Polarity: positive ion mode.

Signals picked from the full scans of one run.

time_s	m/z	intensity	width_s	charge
416	225.911	1.1e4	49	-
416	315.160	4.2e3	3	-
416	124.960	4.0e3	12	-
416	277.216	7.1e3	4	1
417	217.104	6.8e3	4	-
417	261.130	5.1e3	3	-
417	277.212	6.7e3	3	-
417	669.418	4.8e3	21	1
417	437.194	4.2e3	3	-
417	400.274	4.1e3	3	-
418	309.203	2.1e4	3	1
418	412.778	5.2e3	33	1
418	362.237	4.4e3	6	-
418	234.040	5.3e3	5	-
419	443.248	3.5e3	6	-
420	171.102	1.7e4	4	2
420	322.227	7.4e3	3	2
420	404.194	7.0e3	4	-
420	325.232	6.1e3	2	-
420	211.205	5.4e3	4	1
420	471.159	4.7e3	3	-
420	156.046	4.3e3	4	-
420	522.389	4.2e3	3	-
420	192.120	4.1e3	2	-
420	191.615	1.5e4	4	-
420	180.109	8.5e3	4	2
420	441.187	8.0e3	3	1
420	325.238	6.0e3	3	-
420	308.188	4.8e3	4	-
420	487.127	3.7e3	3	-
420	455.179	3.6e3	4	-
420	448.289	1.4e4	3	-
420	403.231	5.8e3	3	-
420	425.425	5.6e3	3	-
421	198.938	1.5e4	2	-
421	101.948	1.5e4	1	-
421	338.341	1.1e4	2	-
421	280.096	9.1e3	3	-
421	151.033	9.0e3	2	-
421	231.904	8.4e3	1	-
421	319.193	7.7e3	2	-
421	77.037	6.6e3	1	-
421	100.111	5.5e3	2	-
421	488.140	3.6e3	2	-
421	132.054	3.6e3	4	-
421	411.765	7.9e3	3	2
421	343.787	3.9e3	24	-
421	752.519	3.8e3	13	-
421	370.364	3.7e3	5	-
421	477.228	1.5e4	4	-
421	261.137	1.2e4	4	-
421	461.264	6.9e3	4	-
421	566.276	6.6e3	3	1
421	482.721	5.4e3	2	-
421	501.296	5.0e3	3	2
421	399.217	4.0e3	3	-
422	520.274	2.3e4	4	1
422	538.241	7.8e3	3	1
422	413.222	6.6e3	2	-
422	310.309	5.8e3	4	-
422	809.586	4.1e3	7	-
422	311.257	1.4e4	4	-
422	237.222	9.1e3	4	-
422	468.440	8.8e3	3	1
422	522.320	8.6e3	3	2
422	329.268	8.0e3	4	1
422	424.775	3.7e3	3	-
422	310.313	5.7e3	4	-
422	788.620	5.1e3	2	-
422	631.325	4.6e3	3	1
422	516.380	3.6e3	4	1
423	608.324	1.8e4	3	1
423	562.326	9.4e3	3	1
423	506.359	9.0e3	5	1
423	524.785	9.0e3	3	-
423	487.281	8.4e3	2	-
423	184.072	6.8e3	3	-
423	323.641	5.3e3	3	2
423	543.347	4.5e3	3	2
423	290.665	1.1e4	4	-
424	735.418	9.4e3	3	1
424	512.415	3.8e3	4	-
425	752.527	3.9e3	9	-
425	399.770	9.6e3	77	2
425	538.343	3.6e3	6	-
426	371.264	1.6e4	32	2
426	217.104	6.7e3	11	-
426	724.524	5.6e3	3	-
426	362.240	3.9e3	14	-
426	143.958	8.0e3	29	-
426	450.289	5.3e3	20	-
426	427.307	4.7e3	6	-
426	239.966	3.9e3	5	-
426	297.237	3.9e3	6	-
427	437.193	4.7e3	13	-
427	385.289	4.1e3	3	-
427	133.063	5.4e3	121	-
427	234.037	6.0e3	5	-
428	341.263	4.3e3	3	-
428	441.239	4.2e3	3	-
428	481.200	6.8e3	4	-
428	131.000	5.1e3	3	-
428	427.301	4.8e3	6	-
428	487.235	4.1e3	4	-
428	398.243	3.8e3	3	-
428	498.187	3.5e3	4	-
428	430.208	1.3e4	3	1
428	238.225	1.1e4	3	-
428	255.232	1.0e4	3	1
428	334.204	9.6e3	3	1
428	193.118	9.4e3	4	-
428	293.177	8.4e3	3	1
428	367.212	7.8e3	4	1
428	513.147	7.2e3	4	1
428	290.652	4.0e3	4	2
428	435.200	3.7e3	4	-
429	430.213	1.4e4	3	-
429	397.244	1.3e4	4	1
429	204.624	7.8e3	4	2
429	497.171	7.0e3	4	-
429	339.288	6.2e3	14	-
429	340.254	5.8e3	3	2
429	535.394	5.8e3	4	2
429	176.121	5.6e3	4	2
429	475.280	5.0e3	6	1
429	563.899	4.4e3	3	2
429	450.307	6.4e3	4	-
429	706.525	5.1e3	3	1
429	572.370	4.6e3	4	1
430	538.348	3.7e3	3	-
430	507.272	2.2e4	3	-
430	530.347	1.4e4	2	1
430	485.282	3.7e3	3	-
430	523.243	3.6e3	3	-
431	421.269	9.4e3	47	-
431	125.084	9.2e3	27	-
431	577.518	4.4e3	8	-
431	125.082	9.0e3	3	-
431	400.272	4.3e3	3	2
432	325.202	5.0e3	3	-
432	166.102	4.0e3	4	-
432	409.167	3.8e3	3	-
432	285.221	8.1e3	4	-
432	388.393	5.8e3	3	1
432	450.295	4.9e3	4	-
433	359.149	8.2e3	3	1
433	253.652	3.6e3	4	-
433	504.279	1.8e4	4	1
433	377.265	8.2e3	3	1
433	522.253	7.5e3	4	-
433	756.546	5.8e3	14	-
433	550.282	4.6e3	3	1
433	867.536	3.6e3	8	1
433	263.237	2.3e4	3	1
433	294.314	1.4e4	4	1
433	355.284	1.4e4	4	-
433	466.721	1.3e4	3	-
433	461.233	1.1e4	4	1
433	456.404	9.9e3	3	1
433	469.342	8.7e3	3	-
433	445.267	8.7e3	5	1
433	522.245	7.1e3	3	-
433	253.141	6.7e3	4	-
433	429.782	4.3e3	3	2
433	484.251	4.3e3	4	-
433	312.325	4.2e3	4	-
433	448.315	4.2e3	4	-
433	534.302	4.1e3	3	-
434	245.224	1.0e4	3	-
434	439.237	1.0e4	4	-
434	189.130	4.6e3	3	-
434	197.620	4.2e3	3	-
434	463.255	3.6e3	3	-
434	508.375	9.9e3	3	1
434	209.119	7.4e3	3	2
435	379.282	2.0e4	3	1
435	510.392	1.8e4	3	1
435	406.264	5.0e3	14	-
435	709.496	4.4e3	6	-
435	401.265	1.6e4	3	1
435	482.418	8.3e3	4	1
435	374.299	3.6e3	5	-
435	485.112	1.4e4	3	1
435	621.446	9.0e3	3	-
435	605.548	5.7e3	67	-
435	548.299	4.7e3	4	-
435	445.119	4.1e3	4	-
435	166.102	3.8e3	2	-
436	282.281	4.7e3	2	-
436	299.255	4.4e3	4	-
436	526.314	1.6e4	10	1
436	447.130	4.5e3	3	-
437	197.172	2.1e4	245	-
437	301.202	2.1e4	3	1
437	337.147	1.6e4	4	1
437	243.210	1.2e4	3	-
437	336.152	9.8e3	4	-
437	811.599	7.5e3	6	-
437	804.548	5.5e3	10	1
437	447.139	4.6e3	3	-
